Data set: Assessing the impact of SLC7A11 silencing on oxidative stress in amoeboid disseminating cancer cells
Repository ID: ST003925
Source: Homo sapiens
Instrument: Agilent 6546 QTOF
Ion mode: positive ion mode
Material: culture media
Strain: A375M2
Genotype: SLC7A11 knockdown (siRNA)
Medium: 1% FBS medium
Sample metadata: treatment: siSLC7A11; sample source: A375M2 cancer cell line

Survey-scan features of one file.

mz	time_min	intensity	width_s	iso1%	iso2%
384.091	6.81	1.6e4	6	-	-
1236.317	6.81	1.5e4	5	-	-
472.110	6.81	1.4e4	8	37	-
309.077	6.81	1.4e4	6	-	-
616.159	6.81	1.4e4	7	53	-
1248.808	6.81	1.2e4	5	92	-
142.031	6.81	1.2e4	6	-	-
185.037	6.81	1.0e4	7	-	-
1236.818	6.81	9.8e3	4	-	-
1444.368	6.81	9.3e3	4	-	-
489.119	6.81	7.1e3	6	-	-
1557.882	6.81	6.0e3	4	108	-
238.022	6.83	3.0e4	6	-	-
102.054	6.83	2.6e4	6	-	-
427.089	6.83	2.2e4	6	16	9
278.569	6.83	1.9e4	6	22	-
248.061	6.83	1.6e4	6	-	-
134.048	6.83	1.6e4	7	-	-
473.095	6.83	1.5e4	6	25	-
291.067	6.83	1.4e4	10	-	-
246.045	6.83	1.4e4	6	-	-
1325.297	6.83	1.2e4	5	88	-
233.057	6.83	1.1e4	6	-	-
556.131	6.83	1.0e4	6	-	-
260.079	6.83	8.7e3	7	-	-
1256.289	6.83	8.4e3	5	77	-
270.056	6.83	8.1e3	6	-	-
294.066	6.83	8.0e3	6	-	-
145.053	6.83	7.8e3	6	-	-
342.057	6.83	7.2e3	6	-	-
265.029	6.83	6.8e3	6	-	-
1016.219	6.83	6.5e3	5	69	-
1557.382	6.83	6.5e3	4	100	-
131.993	6.83	6.3e3	6	-	-
130.097	6.84	2.5e4	6	-	-
1259.298	6.84	2.4e4	7	-	-
283.138	6.84	1.7e4	4	-	-
1275.263	6.84	1.5e4	6	-	-
133.053	6.84	1.2e4	6	-	-
199.070	6.84	1.2e4	10	-	-
